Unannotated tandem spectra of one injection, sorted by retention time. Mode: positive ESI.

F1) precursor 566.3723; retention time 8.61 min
87.045:6 117.090:13 133.086:13 227.200:100 228.209:15 255.236:6 282.280:13 310.308:16 311.293:7 566.373:56

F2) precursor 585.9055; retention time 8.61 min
86.062:11 115.111:8 117.091:19 171.137:11 227.199:100 228.203:18 300.258:8 306.688:9 583.452:19 585.906:26

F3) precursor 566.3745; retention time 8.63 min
183.180:6 199.165:8 227.200:89 228.202:7 282.278:6 310.307:8 563.375:5 563.896:7 564.392:5 566.374:100

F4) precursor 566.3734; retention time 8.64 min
89.062:8 177.112:5 227.198:55 228.204:13 282.279:13 283.274:5 310.313:6 563.385:5 563.895:7 566.372:100

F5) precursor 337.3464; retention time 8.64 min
85.100:7 100.083:7 114.092:8 156.138:8 195.126:9 198.187:7 261.254:7 303.316:9 319.316:7 337.343:100

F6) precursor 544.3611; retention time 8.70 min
87.041:8 95.086:8 117.095:12 171.136:10 183.174:11 200.125:10 227.200:52 228.204:9 542.440:11 544.361:100

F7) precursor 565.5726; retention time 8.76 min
227.200:14 281.292:19 282.279:88 283.292:14 310.310:100 311.313:15 562.366:14 563.331:17 563.383:16 563.488:17

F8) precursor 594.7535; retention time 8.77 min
86.057:45 87.046:72 117.052:100 117.091:98 171.136:40 175.134:63 227.201:71 233.177:52 310.311:97 311.315:41

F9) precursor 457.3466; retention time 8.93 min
87.043:70 219.137:76 240.116:84 291.000:81 391.310:84 436.432:86 439.304:68 440.338:95 454.430:100 455.410:92

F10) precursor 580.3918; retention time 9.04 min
117.091:15 227.198:43 255.232:43 256.232:15 282.283:29 295.226:13 436.191:13 564.541:13 578.406:17 580.388:100

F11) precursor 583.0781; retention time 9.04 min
81.029:18 117.092:26 215.144:18 227.201:21 255.232:52 523.969:14 563.500:22 580.388:75 580.884:100 581.388:46

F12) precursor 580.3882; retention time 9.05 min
81.031:16 121.101:17 227.199:15 255.231:64 277.225:19 302.221:16 324.298:16 433.367:19 561.490:21 580.394:100

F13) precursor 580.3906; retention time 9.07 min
186.131:11 215.143:11 227.197:21 255.229:42 256.259:9 277.212:10 313.196:10 545.509:11 577.905:9 580.389:100

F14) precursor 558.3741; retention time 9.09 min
83.074:17 87.045:41 124.087:63 157.119:19 175.138:16 177.118:17 255.231:21 515.320:18 556.383:18 558.377:100

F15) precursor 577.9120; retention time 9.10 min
117.090:100 137.130:23 157.106:27 175.127:34 186.124:23 215.142:38 255.229:23 279.191:34 291.218:24 575.400:27

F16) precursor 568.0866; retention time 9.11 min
281.297:14 282.280:96 283.283:24 299.306:18 309.329:14 310.311:100 311.314:31 327.337:13 565.567:76 566.568:38

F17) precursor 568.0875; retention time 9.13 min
281.293:14 282.279:82 283.282:21 299.306:23 309.323:18 310.311:100 311.312:17 327.338:13 565.569:90 566.573:47

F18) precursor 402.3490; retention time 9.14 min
136.052:9 137.059:22 138.066:9 150.070:6 163.074:2 177.090:20 178.097:3 191.106:3 206.139:2 402.349:100

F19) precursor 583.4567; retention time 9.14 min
109.103:8 117.087:7 175.133:9 280.264:10 331.228:6 580.386:6 580.548:9 580.880:8 581.270:12 583.456:100

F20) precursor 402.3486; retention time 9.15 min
136.049:6 137.058:15 138.065:8 149.094:3 150.066:2 151.074:2 163.075:2 177.091:17 191.106:3 402.349:100

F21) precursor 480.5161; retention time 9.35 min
87.041:14 120.930:8 137.133:9 165.098:7 219.068:9 239.151:8 267.170:11 284.281:9 324.060:8 480.517:100

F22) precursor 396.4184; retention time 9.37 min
201.216:6 227.210:6 253.178:5 256.264:3 302.830:6 356.274:5 394.279:4 394.319:4 394.400:3 396.423:100

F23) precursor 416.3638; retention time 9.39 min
85.101:2 135.078:3 149.098:2 150.066:17 151.075:84 152.080:9 164.085:3 177.093:5 191.106:17 416.365:100

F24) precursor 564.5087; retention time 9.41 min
281.294:17 282.279:100 283.276:14 309.327:12 310.309:52 327.336:27 438.353:24 561.322:50 562.339:11 564.501:39

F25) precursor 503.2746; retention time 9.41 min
138.061:7 158.061:9 168.073:7 221.135:9 369.352:7 411.271:9 457.279:7 501.309:21 501.378:13 503.280:100

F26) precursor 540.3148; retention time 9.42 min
252.267:28 270.279:30 272.257:19 282.280:14 506.492:13 524.504:100 525.507:24 537.539:9 538.541:9 540.314:10

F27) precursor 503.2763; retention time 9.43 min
151.077:8 227.198:6 252.274:5 265.249:7 331.203:6 353.238:5 399.251:6 457.283:9 501.339:24 503.282:100

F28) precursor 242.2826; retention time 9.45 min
85.100:26 120.066:5 174.065:5 223.200:5 242.286:100

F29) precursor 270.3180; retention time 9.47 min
83.080:74 85.101:74 93.069:100 156.014:74 183.116:56 247.863:74 254.245:65

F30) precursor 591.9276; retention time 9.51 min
255.233:100 283.265:59 284.267:35 309.326:38 311.298:34 347.277:40 352.242:55 567.371:37 588.884:35 589.344:45

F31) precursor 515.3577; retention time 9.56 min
121.030:8 228.233:8 358.866:8 427.278:10 469.320:11 494.491:16 512.493:15 513.350:12 513.503:16 515.354:100

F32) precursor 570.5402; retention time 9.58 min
266.275:10 280.302:11 284.290:14 510.487:27 550.532:12 552.480:12 552.532:57 553.541:12 568.544:19 570.546:100

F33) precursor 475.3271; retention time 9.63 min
98.984:100 123.117:9 155.010:8 235.205:8 239.236:10 313.274:8 435.365:20 472.328:18 473.266:17 473.313:52

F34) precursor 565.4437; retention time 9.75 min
282.283:20 284.292:14 310.294:9 327.346:17 516.327:9 548.557:9 562.333:26 562.522:9 563.341:12 565.448:100

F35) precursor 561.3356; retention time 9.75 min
133.103:7 137.131:6 183.940:6 310.313:14 404.168:9 457.253:7 457.281:8 515.306:6 559.383:100 559.522:16

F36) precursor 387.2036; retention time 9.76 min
248.086:53 266.983:31 271.139:25 299.143:42 339.347:61 341.196:88 385.253:100 385.294:92

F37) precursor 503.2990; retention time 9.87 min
142.068:31 165.075:29 193.089:34 399.242:28 457.276:100 458.279:37 500.212:25 500.446:33 501.350:27 501.380:32

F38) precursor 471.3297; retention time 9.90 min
107.086:9 216.182:9 219.157:8 240.146:7 430.389:12 430.416:15 468.419:43 469.387:9 469.423:19 471.330:100

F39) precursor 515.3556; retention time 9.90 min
176.961:6 247.012:7 295.164:8 383.161:7 499.348:7 508.005:7 513.262:12 513.492:8 513.817:10 515.356:100

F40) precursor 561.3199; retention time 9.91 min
109.104:10 264.263:8 311.302:5 457.286:7 515.335:5 516.326:6 559.323:6 559.379:82 559.523:6 561.323:100

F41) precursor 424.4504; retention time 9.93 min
90.976:7 138.054:4 145.090:3 149.019:4 149.132:4 200.202:4 203.129:5 422.376:3 422.448:5 424.447:100

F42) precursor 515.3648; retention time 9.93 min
81.032:86 106.087:100 152.072:86 458.281:61 468.350:83 470.322:58 512.362:67 512.498:58 513.417:75 513.469:78

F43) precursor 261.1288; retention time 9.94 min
179.165:6 197.031:7 261.131:100

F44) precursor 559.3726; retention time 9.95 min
87.043:100 124.081:45 134.096:53 204.899:45 422.948:47 515.322:86 556.367:73 556.545:52 557.443:68 557.533:48

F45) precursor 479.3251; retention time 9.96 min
98.982:30 124.935:13 246.014:11 268.184:8 313.144:9 390.349:9 441.349:7 477.231:10 477.379:7 479.329:100

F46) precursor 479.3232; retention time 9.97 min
98.986:27 117.960:9 124.937:28 255.279:8 311.137:15 411.207:9 435.367:9 462.255:8 477.244:9 479.323:100

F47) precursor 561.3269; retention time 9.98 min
117.039:6 124.087:8 282.273:9 310.321:6 457.275:7 515.315:11 559.382:98 559.478:6 559.522:6 561.323:100

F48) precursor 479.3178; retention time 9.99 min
98.986:10 124.865:8 135.110:7 156.086:6 166.092:8 267.172:8 311.131:16 411.269:6 436.371:8 479.324:100

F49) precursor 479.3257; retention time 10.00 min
85.099:6 98.983:27 100.988:6 124.936:7 142.948:6 311.149:5 420.240:5 439.425:5 477.251:6 479.321:100

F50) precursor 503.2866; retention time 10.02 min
264.269:4 290.967:6 312.265:4 437.203:9 458.283:8 485.292:5 486.475:5 487.276:4 501.347:10 503.285:100

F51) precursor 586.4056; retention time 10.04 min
255.229:12 265.017:13 494.354:18 553.874:12 566.513:12 582.846:12 583.391:20 583.896:18 584.575:12 586.402:100

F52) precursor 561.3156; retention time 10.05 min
124.083:4 282.269:4 283.144:4 515.316:5 542.976:4 547.127:4 558.433:4 559.380:73 559.510:16 561.323:100

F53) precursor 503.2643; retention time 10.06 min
163.001:26 211.106:30 215.066:34 437.238:30 457.139:30 457.299:27 458.476:23 501.225:51 501.300:35 501.358:100

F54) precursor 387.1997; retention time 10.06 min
80.943:7 109.099:7 142.121:8 203.143:9 341.200:19 342.195:12 371.218:8 385.259:26 385.368:9 387.197:100

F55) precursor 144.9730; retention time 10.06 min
85.040:6 121.965:100 123.964:5 131.961:10

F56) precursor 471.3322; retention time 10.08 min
162.906:7 166.162:8 242.194:6 384.326:13 385.338:7 428.267:6 468.420:11 469.312:12 469.409:12 471.330:100

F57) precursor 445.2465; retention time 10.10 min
95.086:7 139.071:5 147.120:8 237.141:11 299.290:6 321.000:8 399.238:17 443.306:27 443.340:14 445.243:100

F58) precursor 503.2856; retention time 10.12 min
114.066:5 210.067:4 417.252:8 445.242:5 457.265:5 464.986:4 500.361:7 501.289:6 501.362:13 503.282:100

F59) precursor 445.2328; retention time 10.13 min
145.084:25 183.084:34 341.185:35 357.181:25 385.182:26 385.269:31 386.148:27 399.241:88 443.304:100 443.340:76

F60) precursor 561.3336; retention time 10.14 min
125.027:7 358.184:7 400.153:10 498.512:5 515.312:17 558.427:8 558.542:5 558.571:5 559.381:100 559.516:30

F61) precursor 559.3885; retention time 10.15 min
87.045:8 124.083:9 349.246:5 495.004:4 515.322:14 536.868:4 556.895:5 557.362:7 557.502:5 559.384:100

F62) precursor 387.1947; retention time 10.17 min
203.181:7 341.137:9 341.183:12 342.185:10 384.146:4 385.261:32 387.196:100

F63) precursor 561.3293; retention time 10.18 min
124.085:4 167.062:5 413.050:4 437.363:5 438.736:5 457.270:8 515.315:21 559.381:91 559.511:17 561.331:100

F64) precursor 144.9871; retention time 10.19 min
121.965:100 122.965:2 131.960:15

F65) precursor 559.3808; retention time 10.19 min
177.120:5 228.228:4 361.179:4 370.266:3 393.203:3 457.208:3 518.195:5 556.371:6 557.360:13 559.382:100

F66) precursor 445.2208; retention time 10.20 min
262.143:20 341.184:20 379.246:21 399.241:29 400.235:22 410.350:25 442.402:28 443.014:28 443.075:24 443.303:100

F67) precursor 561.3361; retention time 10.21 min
124.087:5 146.882:5 207.180:5 327.326:5 457.269:6 515.317:26 536.833:5 558.386:7 559.381:100 559.521:17

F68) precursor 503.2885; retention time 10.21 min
87.036:5 311.193:4 367.243:4 367.812:6 399.229:4 437.706:4 495.287:4 501.337:21 501.421:4 503.282:100

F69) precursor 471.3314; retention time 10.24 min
149.095:7 185.162:6 199.244:7 326.906:6 413.249:8 430.975:7 468.417:6 468.972:6 469.321:14 471.331:100

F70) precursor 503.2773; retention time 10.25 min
192.045:4 293.805:5 342.191:3 399.257:4 411.264:5 435.771:6 500.253:3 501.340:14 501.396:9 503.284:100

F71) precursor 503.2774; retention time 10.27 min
297.815:7 393.221:9 446.213:7 457.277:16 458.297:13 500.350:7 501.324:7 501.370:10 501.468:8 503.283:100

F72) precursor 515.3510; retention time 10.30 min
85.102:4 311.284:5 366.199:4 496.455:4 512.491:7 512.958:5 513.039:9 513.378:5 513.524:8 515.354:100

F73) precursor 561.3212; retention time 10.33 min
133.982:4 166.131:5 299.302:5 310.308:6 333.177:4 515.321:7 518.344:4 559.383:70 559.531:17 561.325:100

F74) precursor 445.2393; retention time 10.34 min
165.096:11 210.105:4 275.130:5 341.193:4 353.992:8 399.233:13 442.991:4 443.200:6 443.299:33 445.242:100

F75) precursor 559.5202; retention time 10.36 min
124.086:5 145.079:5 325.316:5 515.318:34 556.397:7 556.512:6 557.300:6 557.366:17 557.400:11 559.520:100

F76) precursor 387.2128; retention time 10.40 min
82.941:21 90.974:25 313.958:16 341.197:65 341.967:22 385.254:100

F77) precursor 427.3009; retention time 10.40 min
163.110:5 165.086:7 175.078:5 192.186:5 243.119:4 282.235:11 313.216:6 423.171:6 425.287:4 427.304:100

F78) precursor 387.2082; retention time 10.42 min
151.109:34 200.014:30 229.185:16 241.008:26 341.190:80 385.140:17 385.261:100

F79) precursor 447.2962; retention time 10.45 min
180.109:5 266.197:4 289.125:6 398.488:5 399.241:10 439.436:5 444.249:4 445.242:100 445.328:6 445.369:5

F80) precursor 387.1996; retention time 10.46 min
131.046:5 149.021:7 169.026:6 207.030:5 290.057:5 341.197:11 371.256:8 385.260:28 385.351:5 387.198:100

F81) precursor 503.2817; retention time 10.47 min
90.977:4 287.238:4 337.997:5 341.194:5 353.238:6 457.270:13 500.484:3 501.343:21 501.429:9 503.283:100

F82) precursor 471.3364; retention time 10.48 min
89.058:91 178.086:58 189.019:67 259.077:85 290.105:97 428.278:73 428.993:67 468.424:97 469.308:67 469.360:100

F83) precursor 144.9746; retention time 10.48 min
103.947:4 121.938:3 121.966:100 123.963:3 131.962:14

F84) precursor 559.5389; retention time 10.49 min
87.048:42 124.085:44 261.170:58 457.262:78 474.986:41 512.478:49 515.317:49 556.448:100 556.490:70 557.723:77

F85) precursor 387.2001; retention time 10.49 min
296.176:4 303.699:4 318.998:4 327.155:5 341.195:11 385.216:5 385.254:15 385.293:4 385.366:3 387.197:100

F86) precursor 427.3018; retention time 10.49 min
134.071:57 165.097:75 205.117:48 291.055:45 358.992:39 386.986:48 424.450:39 425.202:39 425.286:100

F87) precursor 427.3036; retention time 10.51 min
83.048:6 90.975:18 205.125:4 206.122:5 216.106:5 259.990:6 329.147:5 379.190:4 386.983:5 427.299:100

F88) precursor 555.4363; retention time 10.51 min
113.129:16 226.940:28 270.250:17 281.295:18 284.160:16 285.302:15 537.536:24 553.277:25 553.344:29 555.431:100

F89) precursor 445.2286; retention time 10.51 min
124.134:35 177.107:26 249.185:28 398.949:27 399.212:30 399.238:42 400.231:41 442.394:31 443.260:57 443.293:100

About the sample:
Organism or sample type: Homo sapiens
Instrument: maXis
Study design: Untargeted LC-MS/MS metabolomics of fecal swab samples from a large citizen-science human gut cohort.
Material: feces
Extract: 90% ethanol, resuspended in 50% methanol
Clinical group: unhealthy (not otherwise specified)
Data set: AmericanGut3K dataset
